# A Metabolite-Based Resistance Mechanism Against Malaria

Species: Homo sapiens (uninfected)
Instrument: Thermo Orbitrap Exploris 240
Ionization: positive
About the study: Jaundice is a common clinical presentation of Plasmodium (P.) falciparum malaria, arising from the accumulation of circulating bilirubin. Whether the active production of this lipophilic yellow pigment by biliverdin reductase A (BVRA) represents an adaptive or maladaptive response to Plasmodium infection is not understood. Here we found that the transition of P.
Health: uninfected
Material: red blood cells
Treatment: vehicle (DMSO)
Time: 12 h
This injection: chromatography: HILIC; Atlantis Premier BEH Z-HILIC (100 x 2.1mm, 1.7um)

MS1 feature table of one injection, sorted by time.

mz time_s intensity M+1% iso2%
79.021 375 3.0e5 - -
104.053 375 2.1e5 - -
278.116 375 1.7e5 - -
241.148 375 1.5e5 - -
208.100 375 1.5e5 - -
389.312 375 7.1e4 - -
109.063 375 6.5e4 - -
195.122 376 3.5e5 - -
88.075 376 2.4e5 - -
72.081 376 1.8e5 - -
218.094 376 9.2e4 - -
146.165 377 6.3e5 - -
150.112 377 3.4e5 5 -
177.125 377 9.7e4 - -
258.127 377 8.0e4 - -
241.148 378 1.4e5 - -
145.133 378 1.1e5 - -
174.112 379 2.4e5 9 12
202.143 379 1.7e5 - -
203.223 379 1.1e5 - -
166.086 379 1.0e5 16 -
241.146 380 1.3e5 - -
146.111 381 1.2e5 - -
147.114 383 2.2e5 - -
87.044 384 1.1e5 - -
243.158 384 7.9e4 - -
251.069 385 5.0e5 9 5
146.121 385 3.5e5 - -
188.123 385 1.2e5 - -
238.144 385 7.1e4 - -
113.107 386 3.2e5 - -
130.159 386 3.2e5 - -
147.124 386 8.4e4 - -
146.109 386 6.4e4 - -
214.143 388 2.1e5 - -
276.155 388 2.0e5 - -
364.342 388 6.3e4 - -
146.120 388 5.3e5 - -
194.117 388 4.6e5 - -
146.122 388 2.8e5 - -
188.131 388 2.5e5 - -
188.134 388 1.0e5 - -
166.086 389 1.1e5 - -
75.100 391 2.0e5 - -
88.075 392 2.4e5 - -
90.091 392 1.3e5 - -
115.086 392 9.4e4 - -
494.811 395 3.3e5 - -
470.811 395 1.4e5 - -
535.837 395 6.6e4 - -
113.107 396 3.4e5 - -
130.159 396 3.0e5 - -
114.066 396 2.5e5 - -
72.081 396 2.1e5 - -
232.110 397 4.5e5 14 31
388.316 397 6.4e4 - -
194.117 399 5.1e5 - -
130.159 399 2.9e5 - -
230.113 399 2.5e5 10 -
240.180 399 1.2e5 17 -
158.117 400 1.6e5 - -
100.112 400 1.5e5 - -
242.152 400 1.5e5 - -
166.086 400 9.8e4 - -
374.301 400 9.5e4 - -
375.321 400 9.2e4 21 -
204.105 400 6.8e4 - -
230.138 401 9.2e4 - -
293.149 402 1.3e5 - -
174.013 402 8.7e4 - -
75.100 403 2.1e5 - -
212.106 403 1.2e5 - -
88.075 404 3.1e5 - -
278.116 404 3.1e5 13 -
184.985 404 2.8e5 - -
168.069 404 2.5e5 - -
100.112 404 1.5e5 - -
341.012 404 1.0e5 - -
189.987 404 1.0e5 - -
310.062 404 7.9e4 - -
241.164 405 1.3e5 - -
217.154 405 9.5e4 - -
119.089 406 4.2e5 - -
166.086 407 1.2e5 - -
708.510 407 6.7e4 56 -
174.112 408 3.7e5 - -
184.985 408 2.6e5 - -
160.092 408 1.1e5 - -
114.066 409 2.4e5 - -
148.097 409 1.3e5 - -
89.107 409 6.3e4 - -
162.112 410 3.2e5 - -
276.155 410 2.7e5 11 -
106.086 410 1.1e5 - -
228.116 410 7.1e4 - -
182.117 411 1.9e5 - -
294.088 411 6.5e4 - -
447.342 411 6.9e4 - -
199.056 411 6.8e4 - -
76.094 412 5.7e5 - -
